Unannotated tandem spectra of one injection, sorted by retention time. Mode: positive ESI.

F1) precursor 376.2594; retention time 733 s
100.0660:305 123.0384:42 125.1115:43 153.0599:30 167.1551:36 168.2134:53 183.1983:42 187.1385:35 209.2308:61 220.2250:46 227.1689:75 241.2384:37 248.1377:39 275.2438:41 276.3347:46 291.2116:58 293.1003:526 302.2973:289 303.3675:83 304.3044:85 306.2869:67 313.0905:88 315.2757:270 316.2357:269 317.1602:46 318.2577:48 319.9960:65 326.6524:31 331.3737:246 334.3820:66 341.2660:91 344.2464:128 357.3070:72 358.3773:999 359.2294:246

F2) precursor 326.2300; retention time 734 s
133.1535:35 150.1872:53 184.2101:34 204.1266:63 205.9046:35 239.9205:30 244.2890:33 263.2334:38 266.3126:79 268.2581:66 270.3304:140 280.3477:83 282.2925:34 283.2939:30 284.3048:70 291.2866:36 298.3032:155 308.2941:999 309.2521:231

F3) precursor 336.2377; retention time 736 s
119.1032:37 123.0920:53 149.1578:97 189.2097:32 191.1513:76 215.1675:37 221.1669:57 223.2407:30 263.1743:57 277.2046:90 279.2891:90 291.1646:119 292.1883:219 295.2644:37 301.2049:87 305.2729:35 309.3088:69 319.2762:999 320.3146:48

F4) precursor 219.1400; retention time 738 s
89.1161:46 97.0869:37 107.1306:48 109.1470:35 121.0622:39 123.1074:78 133.0959:33 135.1062:172 137.1665:34 145.1336:377 149.0767:242 159.0186:224 161.0627:129 163.1217:429 173.1263:31 175.1642:104 177.1333:224 178.0175:73 191.0910:231 201.1271:999 202.0733:52

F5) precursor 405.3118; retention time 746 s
150.9581:32 155.0237:47 169.0468:296 170.0992:999 237.1743:84 330.2692:42 331.3130:50 332.2078:93 345.2210:49 347.2580:82 359.3444:32 361.2807:31 369.2663:34 373.3899:47 386.3050:45 387.3147:423 388.2799:125

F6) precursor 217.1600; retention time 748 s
95.0868:979 109.0871:31 123.1397:52 133.0828:38 135.0600:293 147.1342:68 155.0907:51 157.1192:173 158.0165:219 159.0837:122 161.1270:223 171.1815:68 173.1299:153 175.1969:235 176.0431:84 189.1655:116 199.1988:999 200.2445:105

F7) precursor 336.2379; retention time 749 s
235.1116:112 265.1876:200 266.1577:269 290.3432:57 291.1694:999 300.2114:49 301.3135:51 304.2437:455 318.2218:892 319.3181:150

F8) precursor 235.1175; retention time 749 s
109.1103:32 121.1589:41 123.1474:71 135.0767:122 137.1779:56 138.1813:42 148.9846:136 161.0089:121 165.0766:167 167.1566:40 175.1311:144 177.0744:220 178.1784:75 179.0986:343 189.1997:92 191.2284:45 193.0942:190 207.1568:84 216.2182:38 217.1289:999 218.1210:55

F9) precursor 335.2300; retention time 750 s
109.1009:35 119.0854:131 123.0803:42 149.0595:337 153.1272:54 163.0721:38 195.0986:162 221.1507:36 223.1297:70 233.1505:999 265.1767:984 289.2159:151 303.2289:409 317.2105:257

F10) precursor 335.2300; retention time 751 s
119.0844:31 233.2293:59 265.2585:542 303.2921:637 317.3088:999

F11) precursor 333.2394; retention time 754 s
123.1468:51 149.0872:77 179.1010:34 195.2206:36 205.2328:65 211.2335:119 216.9727:40 219.1679:37 221.2086:49 229.2606:36 237.2564:39 245.1906:71 255.1051:225 259.2439:31 263.1920:188 273.2760:243 275.1843:65 277.2347:85 287.2772:121 289.3040:40 291.2003:74 297.1971:114 305.1805:70 315.2415:999 316.1765:78

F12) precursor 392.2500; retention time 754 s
289.2192:37 290.2220:52 306.2275:33 307.2152:115 308.2289:216 374.2758:999 374.9941:56

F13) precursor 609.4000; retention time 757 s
227.2202:112 355.1132:197 549.2832:33 591.6284:49 592.5731:390 601.0364:999

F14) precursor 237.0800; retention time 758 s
116.9679:529 134.9784:76 195.0358:999 237.0830:125

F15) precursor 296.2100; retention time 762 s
213.1490:42 222.1312:110 223.1231:174 236.2124:42 239.2997:49 240.2387:31 278.2608:270 279.2038:999 279.8854:53

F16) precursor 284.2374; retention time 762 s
151.1880:36 154.0630:156 165.2132:36 166.1432:31 168.1024:32 186.2107:120 199.1915:32 208.2216:49 210.1874:32 211.1622:35 212.1562:37 220.2463:38 224.2591:70 225.2030:75 226.2244:47 228.2168:80 237.2153:83 239.2712:100 240.2344:31 241.2020:57 242.2327:41 249.2539:87 252.2651:92 253.2511:70 256.2480:727 256.8927:60 265.2780:215 266.2226:999 267.2258:938

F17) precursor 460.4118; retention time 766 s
140.1247:105 321.3211:335 347.3347:70 348.3325:999 397.3365:36 403.3265:45 404.2395:200 442.3342:56 443.3926:92

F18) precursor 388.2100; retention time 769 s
163.0713:322 300.2589:51 325.2527:109 332.2203:36 343.1212:595 352.3667:38 355.3278:98 370.3148:141 371.3082:999 371.9204:59 373.2965:65

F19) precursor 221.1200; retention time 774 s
95.1133:36 99.0547:77 109.1306:48 123.0572:64 124.1388:35 133.1515:49 137.1402:58 138.1781:91 147.1086:41 161.1487:44 163.1944:97 164.1309:81 165.0648:999 177.2043:63 179.1491:245 193.2150:56 203.1140:876 203.9351:32

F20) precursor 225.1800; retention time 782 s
83.0972:49 85.0963:66 95.1135:56 97.1265:67 109.0951:193 113.1419:38 123.1096:444 125.1129:65 127.0794:129 137.1371:162 141.1154:134 149.0877:48 151.1037:218 155.1102:85 165.2002:87 168.1819:73 169.1569:135 179.1996:519 182.1577:74 183.1430:57 189.2235:95 197.0861:35 207.2035:999 208.1166:129

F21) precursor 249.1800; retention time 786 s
109.1012:66 126.0993:33 135.0804:172 137.0596:65 147.0805:56 149.0596:54 149.0961:103 150.0628:50 150.0996:43 151.0754:126 161.0961:38 163.1118:33 165.0910:51 175.1119:136 176.1155:30 177.0910:160 178.0943:393 179.0972:91 189.1634:38 192.1103:37 192.1382:64 193.1223:999 202.1309:39 203.1793:45 204.1465:52 230.1620:96 231.1764:67

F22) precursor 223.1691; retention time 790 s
95.1229:33 121.1454:35 124.1458:34 125.1502:98 127.1399:34 133.1574:46 135.0738:92 137.1817:33 139.0274:458 140.1199:39 147.1358:92 153.0297:134 163.0769:66 163.9326:57 165.2152:97 166.1194:33 167.0689:226 177.1357:223 179.1507:91 181.1623:116 187.1248:49 191.2264:35 205.1302:999 205.9492:52 207.0168:31

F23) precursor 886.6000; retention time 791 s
90.0631:141 117.0909:57 121.0648:213 122.0681:60 131.0702:123 133.0858:999 134.0892:228 135.0898:46 147.0802:173 148.0836:72 149.0959:73 163.1112:37 165.0911:155 166.0942:63 175.0961:52 177.1120:178 178.1154:58 191.1063:42 209.1173:36 227.2007:65 233.1898:408 234.1931:269 235.1959:88 259.2060:50 260.2077:46 277.2162:437 278.2194:370 279.2223:151 799.5237:66

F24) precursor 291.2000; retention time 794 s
109.1050:174 123.1200:65 127.1114:47 141.1123:36 149.1098:97 151.1326:133 163.2047:65 165.0403:64 167.1624:31 169.1074:999 177.1355:87 189.1085:40 191.1236:48 193.1871:35 203.1483:30 217.1851:38 221.0927:32 231.2542:34 233.1879:59 235.1839:121 245.1997:59 249.2045:100 255.2179:49 259.1919:30 273.2359:810 274.1376:48

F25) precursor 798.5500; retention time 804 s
90.0631:191 91.0635:40 117.0906:52 119.0488:42 119.0856:30 121.0647:468 122.0680:168 131.0701:91 133.0857:999 134.0891:287 135.0807:35 135.0900:51 147.0802:354 148.0836:171 149.0957:127 150.0993:61 159.1163:38 163.1116:72 165.0909:232 166.0941:101 175.0953:38 177.1118:123 177.1266:64 178.1153:38 227.2003:173 233.1897:773 234.1930:606 235.1962:189 259.2051:33 277.2159:473 278.2193:403 279.2220:160

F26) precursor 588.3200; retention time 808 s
133.0645:65 134.0679:35 135.0802:468 136.0836:267 137.0867:37 173.0958:48 285.1482:112 286.1516:173 287.1541:104 325.1796:90 326.1828:182 327.1855:146 420.2244:38 421.2270:65 571.2956:999

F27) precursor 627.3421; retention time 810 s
184.1718:217 244.2392:240 302.1860:135 309.3077:136 326.2597:346 371.4403:144 385.4663:175 425.7638:167 426.4070:253 437.2012:156 469.3623:164 472.4927:472 473.4737:289 487.4062:360 488.4750:284 489.4967:211 497.5603:116 504.5359:109 515.4489:722 527.0811:999 527.7469:118 528.5520:112 537.2689:112 541.5607:147 554.4470:173 564.5530:206 567.2402:285 568.6348:188 569.5778:264 582.4923:297 589.3556:109 595.4216:461 609.4417:726 610.1124:734 618.5246:281 619.1688:240

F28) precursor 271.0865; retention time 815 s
125.1594:45 127.1361:57 128.1577:32 137.1672:36 141.1852:33 146.9316:37 149.0585:34 155.1952:51 163.1647:40 169.1041:33 177.1923:35 192.1894:61 197.2031:56 201.1974:95 211.2411:176 212.2159:58 213.1536:45 215.2274:216 217.2561:60 225.2273:136 226.1195:84 229.2546:141 234.2494:173 235.2291:284 243.2583:125 252.2561:134 253.2107:999 254.2888:162

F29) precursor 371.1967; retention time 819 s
116.9679:228 149.0592:46 195.0359:999 221.1162:40 255.1196:44 268.2627:48 268.9498:57 271.1246:52 310.9969:37 325.1424:42 329.0071:42

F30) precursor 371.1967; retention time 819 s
123.1255:43 129.0002:69 147.0549:71 149.0938:79 183.0532:81 195.0266:174 203.1961:64 205.0026:58 221.1794:92 231.2238:130 233.1344:122 239.2164:61 248.2934:145 249.1605:320 250.2287:91 253.0848:78 255.2555:93 259.1979:274 269.3251:88 283.2838:110 285.3130:55 295.1339:96 297.1029:153 301.2250:109 302.2154:47 311.1322:215 313.3150:81 315.1695:327 325.2684:401 326.3454:105 329.0660:475 335.2859:111 339.2661:271 353.2991:999 354.4360:193 355.1508:551

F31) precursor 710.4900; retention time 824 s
90.0629:207 91.0950:38 106.9126:39 121.0644:176 122.0671:55 131.0701:95 131.9747:44 133.0857:999 134.0891:335 135.0900:66 141.9548:72 147.0806:155 148.0827:55 165.0911:169 166.0939:106 175.0967:78 176.1004:44 177.1118:163 178.1155:88 209.1176:71 233.1898:292 234.1925:286 235.1978:107 241.8879:46 277.2158:531 278.2190:461 279.2224:280 284.7210:44 321.2483:55 436.3820:46 610.2269:71 634.9753:44 654.2347:75

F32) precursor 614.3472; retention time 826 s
91.9908:55 104.9586:50 108.0373:45 129.1021:144 133.0852:111 136.8380:54 140.1435:431 227.1998:119 273.0859:838 274.0895:155 329.1117:999 330.1158:273 357.0681:242 358.0687:161 359.0670:183 419.0341:83 470.4942:62 501.3642:334 502.3674:187 507.5635:57 556.2198:64 557.2245:136 558.2302:98 605.1656:73

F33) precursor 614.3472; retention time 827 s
273.2050:70 274.1891:53 291.3238:48 329.2661:97 355.1765:93 356.3121:55 357.2058:453 358.1474:184 359.1015:235 361.3556:60 474.5808:105 475.5228:151 481.3898:71 483.5555:58 500.6975:66 501.4580:999 502.5245:371 512.3453:59 529.2538:52 542.4848:97 551.5931:114 556.5212:114 557.4206:136 558.3657:118 565.3931:53 568.0940:78 569.5499:134 579.2485:185 581.2765:61 582.4808:166 595.6552:248 596.4988:455 597.5133:570 599.5786:109 605.2150:418 606.1932:187

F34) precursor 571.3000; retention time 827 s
105.0696:34 107.0490:119 108.0524:50 133.0644:79 135.0802:999 136.0836:446 137.0866:55 173.0958:83 174.0992:58 286.1523:41 326.1819:39

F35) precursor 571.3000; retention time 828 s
135.0416:659 136.0286:235 137.0024:41 149.0527:42 159.0781:78 160.0349:46 173.1062:81 174.0672:64 175.1207:32 191.1369:50 265.1167:285 266.1231:249 267.0919:84 283.1582:98 284.1285:155 285.1346:719 286.1451:861 287.1258:254 325.1766:641 326.1763:999 327.1937:653 328.1953:525 329.2054:172 458.2863:113 459.3497:85 476.3676:48 513.4045:48 539.3728:64 552.5476:32 553.3978:130 554.3450:61

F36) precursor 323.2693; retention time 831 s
251.2237:999 251.8975:61 265.2574:859 291.2818:115 305.2552:200

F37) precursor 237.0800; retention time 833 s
116.9679:727 134.9784:96 195.0359:999 237.0834:65

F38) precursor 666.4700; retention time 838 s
90.0631:163 91.0640:51 121.0648:228 122.0686:70 131.0703:61 132.0745:31 133.0858:999 134.0891:327 135.0900:78 147.0801:132 148.0837:59 165.0908:178 166.0943:110 177.1122:178 178.1155:88 179.1163:39 191.1067:33 209.1173:65 210.1213:41 233.1900:277 234.1929:177 235.1965:117 259.2063:41 260.2077:33 277.2163:469 278.2194:423 279.2224:285 322.2464:40 323.2496:40

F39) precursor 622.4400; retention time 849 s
90.0631:130 91.0638:44 121.0647:245 122.0681:99 131.0702:65 133.0858:999 134.0891:330 135.0899:93 147.0803:125 148.0837:69 149.0956:54 165.0909:257 166.0943:158 167.0979:39 177.1120:202 178.1154:112 179.1170:40 191.1065:40 192.1099:35 209.1170:75 210.1205:64 227.2005:34 233.1899:311 234.1932:290 235.1965:136 259.2057:37 260.2091:39 277.2163:419 278.2194:485 279.2226:326 322.2461:33 323.2490:32 493.2895:30 605.4156:35

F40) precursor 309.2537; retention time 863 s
84.1160:79 86.0611:86 102.0959:110 109.1499:81 123.1535:59 127.1256:48 137.0949:42 140.1461:31 147.1079:37 149.1907:46 151.0988:91 155.1247:33 165.0921:79 175.1826:45 180.1967:43 190.1291:31 191.2364:31 192.1673:58 193.1927:61 207.0963:42 221.2665:42 225.1531:45 231.2391:30 233.2210:71 235.1911:44 249.2297:114 253.1551:85 255.2239:42 263.2224:79 273.3148:205 277.2283:111 281.3225:105 291.2537:999

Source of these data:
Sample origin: Homo sapiens
Acquired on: LTQ Orbitrap Velos
Study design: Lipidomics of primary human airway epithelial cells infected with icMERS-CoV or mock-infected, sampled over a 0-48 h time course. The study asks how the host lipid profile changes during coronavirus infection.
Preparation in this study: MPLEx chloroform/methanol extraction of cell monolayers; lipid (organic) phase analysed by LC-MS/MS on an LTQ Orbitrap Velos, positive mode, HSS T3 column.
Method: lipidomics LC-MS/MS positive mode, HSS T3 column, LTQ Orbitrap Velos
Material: primary human airway epithelial cells
Treatment: icMERS-CoV infection
Time: 0 h
Title: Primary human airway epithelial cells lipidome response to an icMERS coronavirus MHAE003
